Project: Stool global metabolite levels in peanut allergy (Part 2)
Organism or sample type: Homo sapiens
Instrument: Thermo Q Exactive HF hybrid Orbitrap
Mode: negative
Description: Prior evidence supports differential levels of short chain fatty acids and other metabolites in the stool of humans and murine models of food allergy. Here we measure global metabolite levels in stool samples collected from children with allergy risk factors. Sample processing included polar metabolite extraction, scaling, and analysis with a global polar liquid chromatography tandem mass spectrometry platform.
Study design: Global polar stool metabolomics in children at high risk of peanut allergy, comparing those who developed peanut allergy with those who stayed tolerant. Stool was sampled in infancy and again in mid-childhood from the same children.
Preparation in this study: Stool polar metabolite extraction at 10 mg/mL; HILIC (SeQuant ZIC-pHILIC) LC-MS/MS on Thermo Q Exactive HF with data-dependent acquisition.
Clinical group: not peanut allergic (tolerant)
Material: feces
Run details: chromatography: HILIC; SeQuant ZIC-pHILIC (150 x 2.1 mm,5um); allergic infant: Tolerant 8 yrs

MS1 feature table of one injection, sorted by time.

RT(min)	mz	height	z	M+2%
27.04	134.9604	8.1e4	-	-
27.04	89.0385	6.6e4	-	-
27.04	117.0184	4.8e4	-	-
27.11	101.0234	4.9e4	-	-
27.13	156.9424	1.6e5	-	-
27.15	134.9604	7.9e4	-	-
27.19	92.0205	7.7e4	1	-
27.19	95.9791	5.9e4	-	-
27.22	244.9053	6.0e4	-	-
27.22	310.8773	4.9e4	-	-
27.24	101.0597	8.1e4	-	-
27.24	89.0383	6.4e4	-	-
27.26	129.0549	5.7e4	-	-
27.31	204.9127	2.1e5	1	6
27.31	260.8795	5.4e4	-	-
27.31	162.9392	4.8e4	-	-
27.33	118.9567	1.2e5	-	-
27.35	121.0286	1.7e5	1	-
27.35	115.0755	1.2e5	-	-
27.37	143.1070	1.8e5	-	-
27.37	101.0597	8.2e4	-	-
27.37	111.0190	5.1e4	-	-
27.42	89.0082	7.9e4	-	-
27.44	116.9352	1.3e5	-	-
27.44	160.9111	1.1e5	-	-
27.44	129.0548	5.5e4	-	-
27.46	101.0233	4.9e4	-	-
27.49	160.9853	2.1e5	-	-
27.49	116.9814	1.9e5	-	-
27.49	171.1384	8.2e4	-	-
27.49	101.0598	6.0e4	-	-
27.49	199.1700	4.5e4	-	-
27.51	93.0002	7.6e4	-	-
27.51	117.9621	6.5e4	-	-
27.54	115.9744	5.0e4	-	-
27.56	74.9666	1.1e5	-	-
27.56	145.9489	5.6e4	-	-
27.56	114.0551	4.8e4	-	-
27.58	156.9129	3.0e5	-	-
27.58	117.9620	1.0e5	-	-
27.58	238.8847	7.3e4	-	-
27.58	117.9538	5.6e4	-	-
27.61	161.9439	7.9e4	-	-
27.61	520.7554	5.3e4	-	-
27.61	111.0190	4.8e4	-	-
27.61	93.0178	4.6e4	-	-
27.63	242.8948	3.3e5	-	-
27.63	116.9359	2.5e5	-	-
27.63	282.8874	2.1e5	-	-
27.63	420.7995	1.9e5	-	-
27.63	294.8254	1.6e5	-	-
27.63	358.7992	1.5e5	-	-
27.63	140.9781	1.5e5	-	-
27.63	200.9085	8.2e4	-	-
27.63	115.9746	8.1e4	-	-
27.63	100.9637	7.3e4	-	-
27.63	362.8592	6.9e4	-	-
27.63	143.0706	5.1e4	-	-
27.63	138.9908	5.0e4	-	-
27.63	72.9571	4.6e4	-	-
27.63	96.9764	4.6e4	-	-
27.65	156.9129	3.4e5	-	-
27.65	144.9537	1.3e5	-	-
27.65	376.7710	1.2e5	-	-
27.65	160.9104	1.2e5	-	-
27.65	159.9648	1.0e5	1	-
27.65	430.7393	9.8e4	-	-
27.65	636.6862	8.1e4	-	-
27.65	139.9437	6.5e4	-	-
27.65	161.9568	5.4e4	-	-
27.65	458.7553	5.1e4	-	-
27.65	236.7930	4.5e4	-	-
27.67	116.9815	2.7e5	-	-
27.67	276.8534	2.6e5	-	-
27.67	512.6847	8.4e4	-	-
27.67	89.0385	7.8e4	-	-
27.67	184.9288	7.8e4	-	-
27.67	96.0015	6.5e4	-	-
27.67	414.7655	5.9e4	-	-
27.67	129.0548	5.6e4	-	-
27.67	476.7275	5.3e4	-	-
27.69	254.8714	3.4e5	-	-
27.69	374.7728	3.1e5	-	-
27.69	119.0007	2.4e5	-	-
27.69	498.7740	1.7e5	-	-
27.69	474.7295	1.5e5	-	-
27.69	100.9634	1.0e5	-	-
27.69	91.0388	9.1e4	-	-
27.69	118.9628	8.1e4	-	-
27.69	538.7277	7.8e4	-	-
27.69	514.6830	6.0e4	-	-
27.69	75.0076	5.3e4	-	-
27.69	340.8133	5.3e4	-	-
27.69	422.7979	4.9e4	-	-
27.71	400.8155	1.8e5	-	-
27.71	244.9314	8.4e4	-	-
27.71	496.7111	7.0e4	-	-
27.71	598.7299	6.4e4	-	-
27.71	256.8697	6.3e4	-	-
27.71	95.9677	6.1e4	-	-
